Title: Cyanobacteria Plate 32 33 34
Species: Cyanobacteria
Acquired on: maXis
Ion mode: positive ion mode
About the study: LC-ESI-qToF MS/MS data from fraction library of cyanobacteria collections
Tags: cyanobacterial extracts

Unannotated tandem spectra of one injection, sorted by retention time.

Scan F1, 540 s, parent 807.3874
m/z|abundance
415.1898|999
172.1160|348
416.1916|228
417.1855|115
116.0532|87

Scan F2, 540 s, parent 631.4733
m/z|abundance
631.4750|999
415.1885|85
416.1872|63
116.0523|53
417.2040|50

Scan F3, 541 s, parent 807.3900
m/z|abundance
415.1911|999
172.1166|553
416.1925|453
417.1866|268
116.0534|187
173.1187|87
418.1881|42
300.1429|35

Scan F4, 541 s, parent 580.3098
m/z|abundance
580.3090|999
172.1154|72
156.1386|61
116.0534|60
236.0569|58
190.1059|27
275.1959|25
325.1810|18
293.2052|18
135.0795|16
204.0864|16
154.0182|13
173.1177|11
382.1668|10

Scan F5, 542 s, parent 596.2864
m/z|abundance
172.1154|999
204.0865|423
142.1593|335
236.0589|148
116.0522|142
173.1212|105
206.0830|94
100.1096|90
593.2820|79
174.1079|75
204.1211|71
594.2761|65
105.0678|47
205.0928|45

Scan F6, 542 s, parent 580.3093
m/z|abundance
580.3095|999
172.1146|143
156.1384|120
275.2003|74
190.1067|71
204.0880|68
147.0802|52
191.1152|49
135.0811|48
173.1171|48
185.0907|47
221.1129|46
236.0609|39
175.1419|29

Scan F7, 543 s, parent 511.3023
m/z|abundance
511.3037|999
508.5756|106
135.0828|104
343.2016|81
172.1131|51

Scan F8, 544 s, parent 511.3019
m/z|abundance
511.3018|999
135.0783|80
508.5810|78
509.5719|62

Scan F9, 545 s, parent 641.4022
m/z|abundance
641.4016|999
172.1152|77
639.2848|62
332.2884|58
145.0990|43
415.1880|41
317.2214|38
511.3088|36

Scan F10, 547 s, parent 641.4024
m/z|abundance
641.4014|999
415.1888|59
377.2290|53
150.1012|52
552.2737|50
101.0633|45
639.2924|37
535.2679|32
466.2228|31

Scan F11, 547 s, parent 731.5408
m/z|abundance
200.1642|999
731.5388|335
201.1681|184
714.5157|103
233.1922|56
156.1370|50
715.5179|35

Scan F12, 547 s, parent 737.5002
m/z|abundance
737.5003|999
200.1645|85
592.2587|54
531.2303|44
678.3444|43
734.4099|43
735.5530|42
201.1669|37
197.1395|37
735.3180|36
665.4450|34
233.1775|33
212.0804|30
115.0742|29

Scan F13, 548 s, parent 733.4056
m/z|abundance
200.1641|999
733.4064|873
714.5147|175
233.0908|172
731.5389|172
156.1395|95
319.1636|84
201.1672|83
603.2640|74
715.5255|59
467.2364|57
415.1825|54
144.1042|53
177.0294|51

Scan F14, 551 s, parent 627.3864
m/z|abundance
627.3884|999
624.2920|50
625.2759|45
624.0321|38
625.3895|36
509.2989|25

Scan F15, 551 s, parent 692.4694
m/z|abundance
692.4709|999
200.1662|81
689.5142|41
157.1398|33
519.3353|29
144.1054|28
201.1667|23
690.5139|23
357.2473|22
672.4969|22
202.1681|21
690.3806|17
233.1774|17
285.1632|17

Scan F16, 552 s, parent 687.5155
m/z|abundance
200.1649|999
670.4899|163
201.1680|108
687.5151|106
671.4942|54
156.1373|54
144.1026|35

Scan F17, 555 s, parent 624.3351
m/z|abundance
624.3353|999
622.0289|717
545.2532|635
228.1486|499
157.0631|386
546.2546|339
343.2227|328
221.1169|326
403.2453|322
573.2491|284
452.2204|278
605.2741|235
255.1690|180
359.2203|178

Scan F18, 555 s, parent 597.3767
m/z|abundance
597.3748|999
595.8110|133
135.0776|93
142.1589|71
595.3940|60

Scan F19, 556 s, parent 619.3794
m/z|abundance
172.1150|999
220.0822|895
545.2534|641
605.2730|464
116.0534|263
221.1159|243
573.2571|232
173.1181|230
617.4296|219
539.9985|217
135.0803|205
209.1215|151
573.3124|133
223.1268|129

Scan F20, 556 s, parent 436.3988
m/z|abundance
419.3725|999
420.3781|238
133.0837|168
195.1230|157
177.1102|79
141.1664|77
313.3141|69
269.2784|48

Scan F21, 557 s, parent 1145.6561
m/z|abundance
309.2065|999
135.0812|458
325.1804|449
173.0964|254
593.3444|247
1145.6543|217
877.4902|173
310.2100|166
878.4895|160
609.3210|124
457.2369|114
327.1937|111
191.1060|106
326.1823|103

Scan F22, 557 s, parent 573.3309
m/z|abundance
135.0803|999
305.1634|793
305.6665|553
173.0955|340
191.1065|306
439.2462|295
163.0940|227
371.1932|217
136.0827|134
439.7464|133
285.1488|130
371.6975|128
306.1634|126
325.1795|117

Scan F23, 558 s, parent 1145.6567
m/z|abundance
309.2061|999
325.1793|486
135.0805|403
173.0963|264
593.3466|263
310.2086|232
877.4872|222
1145.6539|219
191.1059|124
609.3198|121
457.2373|110
327.1939|97
878.4920|92
326.1832|88

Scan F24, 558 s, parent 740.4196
m/z|abundance
535.3248|999
740.4183|882
536.3284|472
567.2989|97
537.3245|59
427.3008|56
407.2787|47
538.3341|43
738.4681|37
199.0970|36
228.1492|35
475.3055|35
737.4952|35
133.0862|34

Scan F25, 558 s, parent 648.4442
m/z|abundance
648.4440|999
447.2741|75
269.2440|58
417.1835|56
415.1869|46
219.1224|42
329.1784|40
645.4902|40
424.2157|39
200.1638|35
206.1017|34
628.4724|32
255.1425|31
237.1324|27

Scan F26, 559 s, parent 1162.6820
m/z|abundance
309.2053|999
135.0796|747
325.1804|629
1160.5575|551
1159.5586|497
593.3450|299
1162.6761|269
310.2098|263
1146.6396|247
610.3185|229
609.3171|212
191.1042|193
327.1953|188
1145.6516|168

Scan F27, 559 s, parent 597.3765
m/z|abundance
597.3752|999
135.0816|28
595.8167|25
511.3083|24
142.1549|23
121.1003|22
595.3763|21
275.1954|20
266.1863|17
595.3065|16
136.0806|15
265.1821|15
175.1127|14
172.1035|13

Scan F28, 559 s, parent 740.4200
m/z|abundance
535.3242|999
740.4194|674
536.3266|338
537.3295|50
243.1174|32
535.4109|31
131.0704|30

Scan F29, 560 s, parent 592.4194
m/z|abundance
265.1800|999
135.0806|525
277.1783|151
136.0852|105
263.1657|99
266.1839|99
223.1334|94
149.0960|77
107.0470|71
203.1055|64
175.1118|56
279.1995|44
267.1866|42
131.1040|41

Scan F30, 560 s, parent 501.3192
m/z|abundance
265.1798|999
135.0806|503
223.1319|246
149.0966|196
266.1823|163
277.1776|162
131.1044|160
173.0955|133
175.1095|131
203.1081|91
263.1629|86
209.1165|81
279.1974|63
205.1194|57

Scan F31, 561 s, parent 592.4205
m/z|abundance
265.1798|999
135.0798|614
266.1823|293
173.0967|196
223.1319|175
277.1775|173
175.1099|143
209.1205|116
279.1955|105
131.1057|92
149.0925|86
254.0970|84
107.0489|78
187.1084|66

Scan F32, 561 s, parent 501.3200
m/z|abundance
265.1796|999
135.0810|577
149.0951|276
223.1343|256
266.1842|167
209.1171|155
175.1119|126
173.0956|115
263.1609|79
150.0974|70
131.1102|68
277.1784|62
281.1143|61
145.1032|55

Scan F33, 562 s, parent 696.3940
m/z|abundance
491.2987|999
696.3925|947
492.2984|548
175.0941|123
493.3049|101
694.4861|81
157.0650|80
141.0506|72
463.1501|67
415.1807|64
431.2753|62
447.2752|62
228.1496|58
397.2943|57

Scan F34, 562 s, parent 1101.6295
m/z|abundance
265.1798|999
135.0806|611
309.2063|535
325.1790|385
593.3468|270
833.4600|242
877.4849|218
173.0961|183
549.3195|172
1101.6257|158
266.1828|155
326.1834|138
550.3244|112
457.2354|109

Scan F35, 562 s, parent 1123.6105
m/z|abundance
1123.6089|999
135.0791|133
325.1781|127
265.1779|126
266.1846|86
1119.6628|78
309.2050|61
594.3492|58
191.1088|53
310.2035|47
326.1801|40
173.0949|38
267.1865|38
1102.6282|38

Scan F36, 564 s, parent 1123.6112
m/z|abundance
1123.6123|999
265.1785|87
135.0803|50
325.1804|47
309.2036|45
549.3193|43
173.0954|33
327.1929|28
550.3269|26
326.1862|23
310.2111|23
609.3204|21
610.3168|21
191.1064|21

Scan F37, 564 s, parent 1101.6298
m/z|abundance
265.1795|999
135.0804|664
325.1798|551
309.2056|540
173.0954|256
877.4891|230
549.3188|224
833.4599|222
593.3459|215
1101.6302|201
310.2088|163
266.1826|161
326.1825|150
191.1062|132

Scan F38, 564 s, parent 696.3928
m/z|abundance
491.2987|999
696.3929|747
492.3007|237
243.1227|84
493.3005|74
387.2466|47
523.2687|39
172.1155|31

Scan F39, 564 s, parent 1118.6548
m/z|abundance
265.1792|999
135.0802|901
309.2042|846
325.1796|843
549.3203|456
1118.6532|432
609.3183|377
1101.6342|360
266.1829|346
173.0948|325
1102.6243|265
327.1942|258
209.1143|245
877.4833|216

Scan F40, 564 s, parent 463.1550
m/z|abundance
445.3876|999
195.1229|387
446.3901|386
133.0884|161
177.1107|131
463.1574|125
447.3941|125
196.1244|93
107.0681|50
277.2924|49
95.0930|42
339.3232|42
151.0963|40
137.1318|31

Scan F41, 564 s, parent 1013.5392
m/z|abundance
135.0793|999
209.1169|989
325.1801|986
265.1794|931
221.1178|289
326.1821|278
266.1834|262
173.0966|256
1013.5500|235
133.0655|214
191.1070|179
609.3224|177
210.1203|166
610.3146|163

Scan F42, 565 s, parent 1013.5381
m/z|abundance
135.0806|999
209.1168|963
325.1790|890
265.1796|753
221.1165|335
326.1833|240
327.1962|226
173.0959|201
609.3201|201
610.3176|168
1013.5410|155
549.3218|146
210.1212|138
147.0798|121

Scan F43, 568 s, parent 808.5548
m/z|abundance
233.1542|999
415.1872|470
808.5524|410
277.1796|212
234.1583|144
172.1157|130
116.0522|125
416.1864|115
161.1163|93
175.1319|77
417.1849|63
210.1156|52
173.1115|49
805.5112|45

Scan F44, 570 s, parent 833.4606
m/z|abundance
216.1419|999
135.0791|165
217.1400|151
325.1783|142
172.1139|121
833.4670|114
265.1801|87
173.1000|77
831.5016|77
267.1671|72
609.3121|49
457.2366|47
551.3641|42
130.0978|41

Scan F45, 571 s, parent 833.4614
m/z|abundance
216.1416|999
217.1428|109
476.2233|48
218.1363|45
233.1728|44
833.4603|40
831.6465|39
173.1168|39
135.0811|38
475.3047|37
347.2422|37
147.1085|36
829.4952|34
723.4808|31

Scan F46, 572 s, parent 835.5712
m/z|abundance
216.1412|999
217.1452|258
218.1359|202
835.5715|156
233.1714|116
160.0774|110
139.1213|110
165.0942|108
237.1559|95
665.4521|87
723.4899|86
475.2945|74
833.4695|72
825.5511|70

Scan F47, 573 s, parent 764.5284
m/z|abundance
233.1530|999
764.5269|433
277.1792|218
234.1555|194
173.1201|63
175.1380|45
184.0764|36
231.1634|36
278.1779|34
761.4500|30

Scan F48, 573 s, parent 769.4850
m/z|abundance
769.4863|999
234.1545|124
233.1519|71
415.1884|69
277.1795|64
766.5348|53
175.1354|51
235.1594|45
155.0734|44
765.5301|41
115.0728|40
767.4954|33
424.3619|29
173.1122|28

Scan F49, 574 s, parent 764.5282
m/z|abundance
233.1532|999
764.5300|394
234.1555|354
277.1785|191
157.1000|52
278.1857|49
184.0757|37
563.3719|36
235.1602|34
255.1788|31

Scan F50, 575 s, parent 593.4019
m/z|abundance
593.4011|999
591.4942|104
420.2726|73
163.0394|63
135.0797|55

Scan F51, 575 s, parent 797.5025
m/z|abundance
797.5024|999
216.1415|265
607.3832|250
217.1431|217
581.3661|198
218.1393|148
608.3804|147
161.1193|94
173.1124|94
582.3670|88
220.1378|67
794.5607|61
795.5511|59
219.1420|58

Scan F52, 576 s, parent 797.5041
m/z|abundance
797.5019|999
607.3842|292
581.3652|253
216.1424|216
608.3885|154
218.1402|145
582.3747|114
217.1443|102
795.5485|78
184.0718|61
609.3870|60
583.3654|42
781.5433|42
233.1727|37

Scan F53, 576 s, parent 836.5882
m/z|abundance
219.1754|999
836.5864|662
163.1105|366
220.1763|293
249.1482|237
305.2099|183
250.1492|133
325.1765|114
233.1882|108
505.3312|108
277.2137|106
193.0842|100
216.1422|96
173.1166|96

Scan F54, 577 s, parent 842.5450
m/z|abundance
842.5458|999
115.0715|120
208.1377|116
782.5394|94
447.2881|77
839.5781|76
357.2267|73
679.4557|69
266.1839|62
541.3934|62
838.5972|62
475.8040|60
220.1760|58
549.3528|58

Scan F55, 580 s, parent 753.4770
m/z|abundance
753.4769|999
537.3408|329
563.3547|295
216.1423|132
218.1389|123
538.3416|114
564.3583|89
217.1439|85
219.1403|62
539.3450|22
321.2052|20
749.5231|19
533.3435|19
751.5261|19

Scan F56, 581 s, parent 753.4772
m/z|abundance
753.4772|999
563.3556|394
537.3398|355
216.1405|209
218.1388|125
217.1442|114
564.3589|98
538.3424|98
565.3579|44
749.5229|33
219.1429|28
692.4695|26
750.5165|18
539.3448|17

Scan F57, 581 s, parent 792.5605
m/z|abundance
219.1745|999
792.5601|829
249.1476|295
220.1772|241
233.1893|168
305.2112|153
163.1116|153
216.1405|138
193.0882|124
277.2164|99
165.0889|79
250.1525|70
135.0804|62
133.0653|54

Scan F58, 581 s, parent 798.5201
m/z|abundance
798.5197|999
794.5698|81
220.1757|48
795.5709|46
219.1729|39
117.0903|34
295.2127|34
412.3016|34
135.0828|31
795.4998|30
165.1217|30
796.4977|28
133.0697|27
164.1138|25

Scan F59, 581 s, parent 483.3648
m/z|abundance
483.3655|999
431.4196|121
413.4106|111
449.4317|93
481.3589|77
481.5563|73
105.0701|68
172.0936|67
480.3323|59
410.4002|58
480.5514|53
409.4029|51
236.2418|47
123.1234|42

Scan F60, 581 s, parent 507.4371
m/z|abundance
507.4378|999
298.1531|79
505.4453|72
173.0946|72
343.1904|61
135.0781|51
325.1784|41

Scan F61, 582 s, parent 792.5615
m/z|abundance
219.1744|999
792.5604|962
249.1473|468
163.1108|366
220.1735|273
216.1427|246
305.2117|199
277.2148|143
193.0856|125
175.0928|123
306.2149|106
790.5435|104
233.1886|102
165.0929|97

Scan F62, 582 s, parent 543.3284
m/z|abundance
543.3273|999
540.3907|68
350.2466|54
540.3446|43

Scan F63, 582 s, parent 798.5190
m/z|abundance
798.5218|999
219.1751|122
233.1716|88
795.5786|88
796.4968|88
564.3855|88
763.5052|88
563.3768|82
461.2848|80
794.5714|79
736.4465|74
191.0887|65
184.0744|60
607.3854|56

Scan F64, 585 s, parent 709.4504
m/z|abundance
709.4506|999
493.3134|645
519.3274|526
494.3170|231
218.1389|115
520.3350|108
216.1393|105
217.1441|103
495.3264|94
219.1423|85
521.3271|48
707.5127|47
426.2750|45
161.1093|44

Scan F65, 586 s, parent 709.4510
m/z|abundance
709.4512|999
519.3292|385
493.3136|308
216.1410|167
520.3307|137
494.3143|114
161.0961|67
218.1399|65
706.5667|59
217.1438|58
219.1431|53
495.3142|51
706.5061|47
147.1158|43

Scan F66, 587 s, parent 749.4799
m/z|abundance
216.1419|999
219.1729|155
747.5489|145
749.4735|135
217.1475|102
218.1018|102
218.1386|94
131.0728|93
219.1205|93
175.0963|85
527.3499|82
563.3546|78
135.0797|73
179.1079|72

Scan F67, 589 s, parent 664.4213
m/z|abundance
664.4214|999
449.2878|449
475.3039|299
216.1430|201
476.3071|172
450.2943|80
217.1475|72
405.4004|50
644.4406|49
135.0794|46
395.2743|46
147.1171|45
219.1617|45
662.4591|45

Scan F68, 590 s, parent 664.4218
m/z|abundance
664.4207|999
449.2868|462
475.3038|319
216.1399|121
217.1444|101
218.1367|93
450.2914|89
476.3054|79
477.3055|38
219.1408|22
604.4194|18
451.2901|18
605.4061|17

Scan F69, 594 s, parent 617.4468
m/z|abundance
615.3622|999
216.1421|249
615.4488|120
395.1849|79
321.1125|72
405.2623|64
449.2626|64
615.4888|55
279.0996|53
105.0690|48
617.4435|48
293.1144|42
560.2938|42
234.1961|35

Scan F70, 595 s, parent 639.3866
m/z|abundance
639.3879|999
583.3221|146
216.1410|122
310.3125|91
159.1147|75
229.1916|46

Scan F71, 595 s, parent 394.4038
m/z|abundance
149.0214|999
98.9752|390
313.1710|380
150.0265|366
281.1747|307
377.3864|307

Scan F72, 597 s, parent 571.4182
m/z|abundance
571.4186|999
117.0676|125
143.0840|96
163.0769|94
569.4172|92
397.2974|72
131.0879|68
275.2050|64
313.1704|63
141.0552|62
167.0883|62
155.0897|53
377.2129|53
551.5567|52

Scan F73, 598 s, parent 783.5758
m/z|abundance
393.2992|999
413.2667|460
394.3014|200
414.2695|117
301.1413|54

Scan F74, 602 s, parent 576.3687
m/z|abundance
576.3693|999
361.2347|426
387.2502|132
216.1392|101
362.2370|85
388.2538|49
218.1381|42
483.2870|36
217.1440|29
326.1708|24
363.2401|23
211.0998|23
516.3732|23
389.2579|21

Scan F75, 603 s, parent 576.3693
m/z|abundance
576.3693|999
361.2344|243
387.2478|161
388.2535|73
535.2628|59
216.1408|57
342.1788|56
504.2418|55
275.1298|54
362.2404|47
551.2595|44
559.4607|38

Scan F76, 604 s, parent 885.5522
m/z|abundance
885.5488|999
494.5607|134
496.5645|101
117.0919|93
414.2660|88
495.3000|87
549.2449|68
115.0738|67
214.1514|66
549.3601|65
825.5317|63
175.1326|62
826.5410|56
827.5421|56

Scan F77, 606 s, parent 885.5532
m/z|abundance
885.5512|999
495.5591|127
147.1038|122
825.5336|115
494.5669|111
219.1575|105
233.1756|97
143.1078|95
491.3159|92
335.2392|86
433.2750|86
827.5508|83
593.2704|82
642.4191|82

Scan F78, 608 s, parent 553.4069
m/z|abundance
553.4079|999
551.5039|151
413.2658|74
165.1144|43
262.2504|35
414.2741|34
534.4796|32

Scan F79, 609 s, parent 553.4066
m/z|abundance
553.4047|999
551.4995|140
551.1046|36
295.2307|28
121.1013|24

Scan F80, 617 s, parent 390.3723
m/z|abundance
149.0234|999
167.0340|146
150.0257|119
390.3722|60
388.2434|51
279.1589|36

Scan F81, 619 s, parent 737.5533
m/z|abundance
737.5517|999
735.5363|105
623.4510|82
117.0917|75
375.2375|73
549.3602|72
97.0637|67
734.4958|62
268.1654|59
471.3296|59
277.1989|56
237.1603|47
666.4590|46
115.0800|44

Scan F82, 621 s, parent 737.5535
m/z|abundance
737.5516|999
161.1181|63
219.1613|62
549.3638|59
204.1523|57
623.4515|54
117.0926|52
433.2735|47
486.3033|44
686.4487|44
350.2196|43
389.2549|42
735.5192|41
115.0745|40

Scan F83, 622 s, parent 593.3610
m/z|abundance
315.1914|999
316.1970|610
591.3484|560
143.0837|556
578.4785|529
157.1026|478
444.3514|420
591.4631|377
481.2906|369
173.0939|346
590.4482|330
145.0993|319
133.1005|307
275.2014|268

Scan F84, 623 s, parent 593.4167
m/z|abundance
593.4155|999
315.1928|181
190.1245|81
578.4733|63
316.1957|57
156.1736|36
135.1132|35
149.1348|32
591.3393|29
205.1220|28
243.1905|26
591.4523|26
173.0746|24
576.4576|23

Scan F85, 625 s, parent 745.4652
m/z|abundance
491.2655|999
495.2940|855
485.3091|817
743.4536|813
300.2285|800
175.1333|698
115.0749|652
433.2766|593
299.2254|584
549.3583|580
312.2635|572
266.1699|563
505.3409|542
150.0965|538

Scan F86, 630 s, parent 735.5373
m/z|abundance
735.5361|999
607.4127|70
343.2093|59
732.4473|58
489.2911|55
172.0972|47
157.1206|44
723.4848|44
212.1519|44
101.0594|43
665.4323|42
731.4567|42
301.1286|42
413.2577|40

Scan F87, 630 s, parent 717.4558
m/z|abundance
717.4551|999
321.1674|447
715.5085|116
322.1728|116
461.2144|89
420.2815|82
249.1528|81
419.2760|75
107.0096|69
448.2966|58
475.3025|58
103.0770|56
714.4451|56
398.3005|54

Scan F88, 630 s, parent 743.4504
m/z|abundance
743.4493|999
219.1533|143
173.1163|131
389.2474|122
328.2044|95
175.1323|90
419.2617|87
233.1737|83
237.2099|80
244.1640|79
607.3954|77
562.4092|74
740.5676|74
724.4792|72

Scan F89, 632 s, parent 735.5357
m/z|abundance
735.5373|999
609.4320|101
732.4540|79
175.1312|68
733.4518|68
491.3220|63
731.4469|62
665.4457|58
607.4181|56
489.8142|54
610.4366|53
447.2816|51
259.1800|49
613.3973|49

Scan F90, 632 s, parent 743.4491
m/z|abundance
743.4469|999
651.4265|113
447.2848|111
741.5336|107
637.4115|107
621.4160|106
332.2174|96
709.4654|87
593.3807|81
687.3862|81
116.0829|77
115.0752|77
555.3550|77
642.4117|77

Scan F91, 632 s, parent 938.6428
m/z|abundance
471.2378|999
117.0907|580
219.1584|488
527.3035|465
143.1075|462
416.1700|429
103.0751|409
936.6436|402
934.6465|399
723.4799|379
935.6492|373
157.1033|366
710.4686|350
472.2377|343
